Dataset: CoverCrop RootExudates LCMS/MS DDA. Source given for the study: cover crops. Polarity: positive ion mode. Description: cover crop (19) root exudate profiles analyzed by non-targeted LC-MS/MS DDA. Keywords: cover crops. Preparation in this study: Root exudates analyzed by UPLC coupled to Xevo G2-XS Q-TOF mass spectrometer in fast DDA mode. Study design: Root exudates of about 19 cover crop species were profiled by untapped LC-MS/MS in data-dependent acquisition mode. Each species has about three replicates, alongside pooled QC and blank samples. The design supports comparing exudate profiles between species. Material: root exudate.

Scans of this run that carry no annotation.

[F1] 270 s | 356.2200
{114.092, 100}, {93.075, 39}, {100.115, 28}, {123.082, 24}, {95.085, 22}, {156.107, 21}, {147.120, 21}, {356.218, 18}, {141.063, 16}, {320.145, 16}, {212.100, 14}, {274.108, 14}, {203.080, 13}, {229.172, 13}, {256.107, 13}, {228.171, 13}, {69.072, 12}, {149.027, 12}, {150.057, 12}, {173.078, 12}, {323.235, 12}, {149.044, 12}.

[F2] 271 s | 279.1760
{201.047, 100}, {115.051, 78}, {197.129, 66}, {69.046, 12}, {202.051, 10}, {198.131, 6}, {173.051, 5}, {149.024, 4}, {120.080, 3}.

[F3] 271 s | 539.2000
{419.245, 100}, {131.128, 85}, {462.133, 69}, {292.098, 64}, {522.321, 62}, {193.088, 61}, {345.216, 55}, {168.070, 53}, {296.352, 52}, {305.165, 51}, {316.159, 48}, {112.115, 46}, {395.215, 46}, {421.118, 46}, {149.032, 45}, {424.220, 42}, {377.094, 41}, {468.257, 41}, {297.007, 40}, {522.235, 39}, {222.093, 35}, {419.829, 35}.

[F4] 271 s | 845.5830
{845.586, 100}, {484.731, 1}, {828.191, 1}, {591.262, 1}, {704.575, 1}, {742.281, 1}, {428.239, 1}, {717.258, 1}, {778.936, 1}, {838.393, 1}, {527.651, 1}, {596.283, 1}, {828.420, 1}, {443.156, 1}, {797.265, 1}, {820.994, 1}, {626.564, 1}, {700.122, 1}, {362.094, 1}, {646.945, 1}, {757.710, 1}, {790.366, 1}.

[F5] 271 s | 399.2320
{341.162, 100}, {317.085, 60}, {341.146, 54}, {128.055, 46}, {89.056, 43}, {254.211, 42}, {143.109, 39}, {128.106, 37}, {318.135, 36}, {347.156, 32}, {83.089, 31}, {99.010, 31}, {339.108, 31}, {382.210, 31}, {359.191, 30}, {96.081, 28}, {198.085, 28}, {128.073, 25}, {298.122, 25}, {301.115, 25}, {317.102, 24}, {356.254, 24}.

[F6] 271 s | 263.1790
{163.122, 100}, {81.046, 70}, {181.134, 66}, {181.144, 58}, {163.130, 52}, {83.062, 41}, {182.042, 36}, {109.108, 33}, {149.025, 33}, {172.126, 32}, {181.105, 32}, {121.094, 31}, {182.134, 29}, {177.029, 27}, {218.197, 26}, {122.096, 25}, {165.144, 25}, {246.181, 22}, {178.119, 22}, {164.136, 21}, {174.954, 19}, {189.164, 18}.

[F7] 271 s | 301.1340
{74.028, 100}, {283.180, 53}, {129.074, 51}, {131.085, 51}, {151.034, 46}, {99.084, 39}, {214.160, 39}, {219.113, 39}, {256.168, 39}, {219.147, 38}, {124.081, 37}, {242.212, 36}, {126.002, 33}, {258.226, 33}, {167.062, 32}, {137.091, 31}, {232.145, 30}, {167.035, 28}, {160.113, 28}, {283.161, 28}, {107.089, 26}, {121.085, 26}.

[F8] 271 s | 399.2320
{341.157, 100}, {381.197, 86}, {233.076, 54}, {89.060, 53}, {210.150, 46}, {316.057, 41}, {207.076, 38}, {381.176, 38}, {354.269, 35}, {382.198, 35}, {341.168, 32}, {128.106, 32}, {99.083, 30}, {135.120, 30}, {147.085, 30}, {311.191, 29}, {318.132, 29}, {355.212, 29}, {230.109, 28}, {156.051, 27}, {313.263, 27}, {150.134, 27}.

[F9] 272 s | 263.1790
{163.123, 100}, {181.134, 24}, {81.045, 17}, {164.128, 15}, {182.136, 8}, {83.060, 8}, {246.182, 7}, {99.056, 7}, {177.087, 6}, {180.103, 6}, {246.193, 5}, {83.065, 5}, {175.140, 5}, {135.086, 5}, {124.053, 4}, {132.081, 4}, {206.121, 4}, {163.030, 4}, {219.161, 4}, {91.061, 3}, {107.084, 3}, {165.071, 3}.

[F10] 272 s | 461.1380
{229.069, 100}, {269.095, 57}, {179.034, 52}, {357.117, 42}, {269.106, 37}, {171.066, 33}, {179.027, 20}, {207.065, 18}, {209.078, 12}, {270.106, 11}, {157.059, 9}, {287.108, 8}, {230.053, 8}, {113.025, 7}, {172.075, 7}, {281.148, 6}, {424.259, 5}, {265.110, 5}, {313.053, 5}, {215.068, 5}, {301.988, 5}, {161.094, 5}.

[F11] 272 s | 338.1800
{256.097, 100}, {275.113, 75}, {227.146, 60}, {112.115, 60}, {146.089, 59}, {87.046, 55}, {174.058, 55}, {169.113, 46}, {133.109, 46}, {123.052, 44}, {257.131, 42}, {193.106, 41}, {187.153, 40}, {210.048, 40}, {168.062, 35}, {201.110, 34}, {209.121, 34}, {81.065, 33}, {257.155, 33}, {319.067, 33}, {240.108, 32}, {255.135, 30}.

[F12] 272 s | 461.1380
{269.102, 100}, {229.070, 92}, {179.040, 77}, {357.122, 50}, {179.030, 47}, {193.054, 26}, {171.069, 25}, {270.096, 23}, {287.116, 22}, {229.051, 16}, {149.023, 15}, {230.070, 14}, {401.151, 13}, {334.207, 13}, {287.034, 12}, {444.210, 11}, {93.073, 11}, {230.081, 10}, {378.215, 10}, {207.075, 9}, {171.060, 9}, {330.666, 9}.
